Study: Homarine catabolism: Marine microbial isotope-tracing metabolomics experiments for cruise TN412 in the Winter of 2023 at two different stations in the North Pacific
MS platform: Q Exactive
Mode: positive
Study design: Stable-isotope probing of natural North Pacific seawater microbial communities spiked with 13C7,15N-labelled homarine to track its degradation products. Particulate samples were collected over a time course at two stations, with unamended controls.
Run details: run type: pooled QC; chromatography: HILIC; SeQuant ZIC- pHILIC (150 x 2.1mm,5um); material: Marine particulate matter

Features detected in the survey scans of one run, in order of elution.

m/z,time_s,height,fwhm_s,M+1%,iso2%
382.837,896,1.1e5,4,-,-
183.965,896,6.4e4,5,-,-
220.916,898,3.1e4,5,-,-
149.060,898,2.5e4,20,-,-
213.094,899,2.4e4,41,-,-
241.003,900,7.1e4,35,-,-
60.058,900,4.4e4,31,-,-
244.024,900,4.3e4,11,-,-
260.001,901,6.9e4,35,-,-
251.985,901,5.8e4,81,-,-
116.017,901,2.3e4,33,-,-
651.500,902,1.5e5,14,32,-
96.081,902,5.9e4,98,-,-
481.904,902,5.7e4,19,-,-
596.997,902,5.2e4,7,-,-
231.994,902,4.1e4,10,-,-
232.999,902,3.3e4,13,-,-
172.153,902,2.3e4,60,-,-
232.991,903,2.0e5,14,-,-
823.491,903,8.3e4,9,62,-
765.996,903,6.8e4,5,-,-
462.979,903,5.4e4,10,-,-
711.892,903,2.9e4,22,-,-
123.117,903,2.8e4,8,-,-
184.181,903,2.5e4,15,-,-
292.942,904,9.2e4,24,-,-
690.972,904,7.2e4,13,-,-
105.045,904,2.8e4,50,-,-
880.489,905,1.8e5,8,81,-
535.507,905,1.5e5,14,-,-
366.910,905,9.3e4,20,-,-
536.505,905,9.1e4,7,19,-
134.025,905,8.8e4,14,-,-
364.014,905,7.6e4,11,-,-
577.973,905,7.5e4,11,-,-
826.985,905,5.4e4,6,-,-
465.926,905,4.8e4,17,-,-
179.010,905,2.4e4,27,-,-
223.977,906,2.0e5,108,-,-
116.002,906,1.6e5,14,-,-
249.020,906,1.3e5,15,-,-
292.014,906,1.2e5,103,-,-
134.027,906,9.7e4,15,-,-
250.026,906,9.7e4,14,-,-
708.497,906,7.2e4,13,58,-
651.001,906,4.3e4,20,-,-
596.897,906,4.3e4,13,-,-
355.935,906,2.9e4,33,-,-
276.965,906,2.4e4,27,-,-
345.989,907,9.9e4,11,-,-
766.993,907,5.8e4,8,117,-
711.992,907,5.5e4,10,-,-
136.062,907,4.5e4,15,-,-
880.988,907,3.8e4,10,-,-
257.267,907,3.1e4,10,-,-
120.957,907,2.6e4,21,-,-
218.975,908,1.0e5,34,-,-
93.070,908,7.4e4,165,-,-
593.503,908,3.7e4,14,-,-
142.004,909,3.4e4,27,-,-
651.999,909,2.9e4,9,-,-
881.987,911,2.6e4,17,-,-
77.039,913,3.9e4,95,-,-
333.969,915,3.2e4,24,-,-
216.095,916,4.4e4,62,-,-
290.269,916,3.2e4,27,-,-
95.019,917,4.3e4,196,-,-
228.232,918,3.5e4,100,-,-
137.063,918,3.2e4,12,-,-
711.474,924,2.3e4,17,-,-
60.058,925,4.0e4,4,-,-
710.474,926,3.2e4,12,-,-
595.481,926,3.1e4,14,40,-
653.977,926,2.5e4,17,-,-
712.953,927,6.2e4,18,-,-
768.970,927,2.5e4,17,-,-
825.469,928,3.6e4,8,-,-
826.467,928,3.2e4,13,-,-
767.972,929,3.2e4,12,-,-
75.056,930,1.4e5,4,-,-
277.199,930,9.8e4,661,-,-
597.959,930,8.5e4,17,-,-
482.965,930,7.1e4,18,-,-
139.988,930,7.0e4,95,-,-
827.947,930,5.2e4,11,34,-
467.915,930,2.7e4,18,-,-
450.888,931,8.0e4,20,-,-
367.971,931,7.0e4,21,-,-
685.831,931,2.4e4,20,-,-
75.100,932,6.2e4,92,-,-
203.150,932,2.5e4,24,-,-
602.914,933,4.1e4,22,-,-
75.056,934,1.6e5,44,-,-
235.951,934,5.6e4,28,-,-
601.853,934,3.0e4,9,-,-
470.881,934,2.8e4,18,-,-
372.927,935,4.9e4,24,-,-
722.863,935,2.4e4,19,-,-
252.977,936,1.5e5,27,-,-
717.908,936,4.6e4,11,-,-
487.921,936,4.5e4,20,-,-
473.958,936,4.0e4,16,-,-
486.859,937,3.6e4,27,-,-
492.876,937,3.2e4,33,-,-
141.983,937,2.9e4,36,-,-
377.882,942,4.4e4,32,-,-
309.041,943,1.5e5,91,-,-
455.843,944,6.1e4,24,-,-
99.056,944,5.4e4,57,-,-
178.986,944,5.0e4,81,-,-
371.865,944,3.8e4,38,-,-
256.166,944,2.4e4,26,-,-
607.869,945,2.9e4,22,-,-
482.781,945,2.5e4,29,-,-
257.933,946,1.1e5,38,-,-
86.097,946,7.2e4,77,-,-
460.799,946,3.0e4,19,-,-
355.368,946,2.4e4,68,-,-
491.814,946,2.6e4,27,-,-
84.064,947,3.9e4,89,-,-
453.864,947,2.6e4,43,-,-
131.107,947,2.4e4,89,-,-
412.891,947,2.4e4,28,-,-
606.808,948,2.7e4,18,-,-
240.906,949,6.1e4,22,-,-
220.916,949,3.4e4,63,-,-
183.965,950,7.1e4,52,-,-
278.862,950,4.4e4,34,-,-
417.847,950,2.9e4,30,-,-
124.041,950,2.6e4,8,-,-
382.837,951,1.1e5,41,-,-
158.913,951,3.2e4,51,-,-
77.039,952,3.1e4,12,-,-
112.087,953,2.8e4,80,-,-
108.081,953,2.4e4,89,-,-
102.092,954,1.7e5,139,-,-
236.985,954,3.5e4,46,-,-
404.819,954,3.5e4,34,-,-
234.185,954,3.1e4,65,-,-
400.244,954,3.0e4,58,-,-
458.819,954,2.6e4,43,-,-
95.050,955,1.4e5,199,-,-
297.897,956,5.7e4,42,-,-
354.051,957,3.9e4,72,-,-
188.948,958,2.6e4,28,-,-
207.018,959,4.5e4,74,-,-
368.098,959,2.8e4,43,-,-
312.041,960,9.0e4,106,-,-
193.002,960,4.2e4,80,-,-
341.862,960,3.3e4,29,-,-
224.979,961,5.2e4,65,-,-
338.924,961,4.1e4,38,-,-
502.786,961,3.6e4,20,-,-
354.099,961,3.6e4,61,-,-
473.976,961,2.3e4,40,-,-
354.026,962,4.2e4,57,-,-
264.884,962,3.5e4,43,-,-
144.934,962,3.0e4,49,-,-
60.058,963,3.4e4,11,-,-
77.039,963,2.8e4,17,-,-
199.930,964,3.6e4,48,-,-
374.903,964,2.3e4,36,-,-
234.077,965,1.6e5,203,-,-
240.957,965,8.4e4,87,-,-
96.081,965,5.3e4,240,-,-
319.880,965,4.0e4,35,-,-
97.040,965,3.9e4,34,-,-
202.997,965,3.8e4,59,-,-
456.840,965,3.2e4,57,-,-
451.885,965,2.7e4,63,-,-
193.134,965,2.5e4,47,-,-
105.045,965,2.4e4,32,-,-
123.041,966,1.9e5,45,-,-
208.935,969,4.6e4,54,-,-
180.895,970,3.9e4,71,-,-
120.024,971,8.3e4,25,-,-
164.971,971,2.8e4,75,-,-
198.896,972,3.4e4,77,-,-
478.822,972,3.0e4,69,-,-
123.041,973,1.8e5,7,-,-
284.870,973,8.8e4,62,-,-
60.058,973,3.1e4,7,-,-
284.197,973,2.3e4,66,-,-
306.852,974,3.5e4,48,-,-
200.968,975,2.9e4,58,-,-
186.953,976,4.4e4,60,-,-
142.061,976,4.4e4,110,-,-
308.091,978,6.1e4,11,-,-
64.017,978,4.8e4,59,-,-
180.045,979,3.4e4,102,-,-
96.056,979,3.1e4,20,-,-
313.996,979,3.1e4,82,-,-
222.112,979,2.5e4,20,-,-
272.970,980,2.2e5,197,-,-
112.062,980,5.9e4,19,-,-
60.058,982,3.7e4,10,-,-
214.984,982,3.4e4,69,-,-
119.040,985,1.2e5,54,-,-
77.039,985,3.0e4,8,-,-
294.952,987,7.6e4,133,-,-
